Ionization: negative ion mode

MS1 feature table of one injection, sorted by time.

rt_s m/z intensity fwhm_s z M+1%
321 162.987 1.2e1 5 - -
321 680.144 5.1e0 3 - -
321 778.342 9.1e0 5 - -
322 838.311 2.7e1 4 - -
322 146.938 1.6e1 5 - -
322 660.253 6.1e0 6 - -
323 757.234 2.3e1 5 - -
323 183.014 1.5e1 7 - -
323 439.055 1.0e1 6 - -
323 135.116 6.1e0 3 - -
324 796.306 8.1e0 5 - -
324 352.856 5.1e0 4 - -
325 484.055 3.0e1 5 - -
325 385.151 2.8e1 7 - -
325 717.095 1.7e1 5 - -
326 137.007 4.7e1 24 - -
326 693.095 4.2e1 5 - -
326 573.159 2.9e1 5 - -
326 730.028 1.8e1 5 - -
326 223.061 4.4e1 5 - -
326 693.107 3.1e1 6 - -
326 727.062 7.1e0 5 - -
327 611.117 1.2e1 4 - -
327 533.092 5.1e0 5 - -
327 853.005 1.1e1 2 - -
327 190.933 7.1e0 4 - -
328 206.974 1.2e1 6 - -
328 929.213 6.1e0 7 - -
328 743.054 8.1e0 3 - -
328 389.169 6.1e0 5 - -
329 519.307 1.2e1 3 - -
329 134.985 1.0e1 3 - -
329 677.141 4.2e1 4 - -
329 682.372 1.5e1 5 - -
329 503.180 6.1e0 5 - -
330 117.928 1.4e1 4 - -
330 103.921 1.3e1 9 - -
331 454.201 9.7e0 3 - -
331 112.984 8.1e0 6 - -
331 677.130 3.9e1 6 - -
331 537.321 1.5e1 4 - -
331 133.019 1.1e1 6 - -
332 535.313 3.0e1 12 - -
332 206.977 1.8e1 4 - -
332 825.298 1.6e1 6 - -
332 146.942 1.5e1 4 - -
333 543.185 1.3e1 5 - -
333 791.285 1.1e1 4 - -
333 807.305 6.1e0 5 - -
333 102.949 2.4e1 22 - -
333 173.873 8.1e0 3 - -
333 463.093 8.1e0 6 - -
333 101.947 7.4e0 4 - -
333 682.361 7.1e0 4 - -
334 223.055 2.1e1 4 - -
334 867.279 1.1e1 4 - -
334 257.127 1.0e1 4 - -
334 118.993 6.7e0 4 - -
334 133.005 6.1e0 5 - -
334 183.016 1.4e1 5 - -
334 853.333 1.0e1 5 - -
334 537.312 1.0e1 3 - -
334 429.151 5.1e0 3 - -
335 757.230 3.7e1 5 - -
335 123.907 6.1e0 3 - -
336 759.246 1.3e1 7 - -
336 100.933 1.1e1 4 - -
336 178.978 1.1e1 8 - -
336 577.333 1.2e1 6 - -
337 731.067 5.6e0 5 - -
337 837.312 1.1e1 6 - -
337 524.360 6.1e0 4 - -
337 578.138 4.1e0 8 - -
338 115.920 1.9e1 14 - -
339 523.349 3.2e1 8 - -
339 537.333 9.1e0 4 - -
339 535.308 6.1e0 5 - -
339 649.256 5.1e0 4 - -
340 162.982 1.0e1 3 - -
340 385.148 9.1e0 4 - -
340 484.087 7.1e0 4 - -
341 823.284 8.1e0 6 - -
341 112.985 8.1e0 6 - -
341 100.935 1.5e1 7 - -
342 677.130 2.8e1 8 - -
342 183.014 1.2e1 6 - -
343 587.171 2.7e1 4 - -
343 555.090 6.1e0 3 - -
343 716.211 7.1e0 4 - -
343 180.887 6.0e0 4 - -
344 1236.252 1.2e1 4 - -
344 577.175 9.1e0 3 - -
345 690.093 3.0e1 6 - -
345 462.098 7.1e0 4 - -
345 847.031 5.7e0 4 - -
345 694.100 2.0e1 3 - -
345 853.003 1.9e1 4 - -
345 178.979 1.3e1 5 - -
345 851.022 1.0e1 4 - -
345 837.007 1.0e1 6 - -
346 368.102 1.5e1 5 - -
346 675.103 1.1e1 4 - -
346 854.019 8.7e0 3 - -
346 791.275 8.1e0 4 - -
346 134.988 1.1e1 5 - -
347 779.289 1.5e1 7 - -
347 146.934 1.5e1 7 - -
347 728.077 8.2e0 4 - -
347 567.196 7.1e0 5 - -
348 789.247 7.1e0 4 - -
349 468.180 6.2e0 4 - -
350 462.105 6.1e0 5 - -
350 127.873 4.1e0 5 - -
350 523.350 2.8e1 4 - -
350 190.923 8.1e0 5 - -
350 819.277 8.1e0 5 - -
350 749.295 5.1e0 3 - -
351 206.969 1.6e1 7 - -
351 464.104 4.1e1 5 - -
352 524.357 7.1e0 6 - -
352 839.301 6.1e0 5 - -
353 117.929 1.3e1 6 - -
353 565.341 7.1e0 5 - -
354 439.059 4.1e0 5 - -
355 190.876 5.1e0 3 - -
355 677.144 2.2e1 6 - -
355 777.295 1.3e1 4 - -
355 100.932 1.2e1 7 - -
355 125.874 9.1e0 7 - -
356 146.935 1.6e1 4 - -
356 883.292 8.1e0 3 - -
356 522.324 1.6e1 8 - -
357 206.974 1.8e1 5 - -
358 117.930 8.1e0 5 - -
358 571.263 1.5e1 4 - -
359 534.040 2.8e1 3 - -
359 633.253 3.7e1 7 - -
359 1006.133 3.3e1 4 - -
359 546.070 3.0e1 3 - -
359 969.219 2.9e1 6 - -
359 722.955 1.3e1 6 - -
360 571.037 2.5e1 5 - -
360 563.324 1.1e1 4 - -
360 975.208 2.8e1 5 - -
360 100.934 9.1e0 4 - -
361 521.329 4.2e1 7 - -
361 529.029 4.0e1 4 - -
361 152.892 1.7e1 7 - -
361 563.052 1.3e1 5 - -
361 1061.131 7.1e0 4 - -
361 371.112 3.2e1 7 - -
361 518.079 2.4e1 5 - -
361 587.044 1.8e1 4 - -
361 977.193 1.4e1 4 - -
361 172.866 6.3e0 5 - -
362 496.097 2.9e1 5 - -
362 692.949 9.1e0 6 - -
362 487.128 2.5e1 6 - -
363 449.066 1.6e1 6 - -
363 462.107 7.1e0 4 - -
364 223.060 2.0e1 4 - -
364 118.994 6.1e0 4 - -
364 691.091 2.2e1 6 - -
364 736.098 1.2e1 7 - -
366 519.307 2.5e1 2 - -
366 102.948 2.5e1 8 - -
367 100.936 1.0e1 5 - -
367 114.931 6.1e0 5 - -
367 225.116 1.4e1 7 - -
367 134.986 1.3e1 16 - -
367 559.288 6.1e0 5 - -
368 183.014 1.7e1 11 - -
368 173.876 1.3e1 4 - -
368 577.312 8.3e0 5 - -
368 101.940 8.2e0 6 - -
368 661.260 1.2e1 4 - -
368 501.301 1.1e1 3 - -
368 162.985 1.1e1 6 - -
368 522.337 7.1e0 4 - -
368 181.123 6.1e0 5 - -
369 103.917 1.8e1 4 - -
369 134.992 1.6e1 4 - -
369 123.900 7.1e0 10 - -
369 125.928 5.7e0 4 - -
369 137.010 3.8e1 6 - -
370 206.972 2.2e1 5 - -
370 178.978 1.5e1 5 - -
370 621.283 1.9e1 4 - -
370 262.856 1.0e1 5 - -
370 408.208 3.0e0 3 - -
371 551.177 3.8e1 8 - -
371 217.038 3.0e0 5 - -
371 491.145 7.2e0 4 - -
371 565.343 7.1e0 5 - -
372 789.267 2.9e1 3 - -
373 117.928 1.3e1 10 - -
373 145.930 1.2e1 4 - -
373 100.935 1.2e1 7 - -
374 559.307 9.1e0 4 - -
374 523.339 2.1e1 6 - -
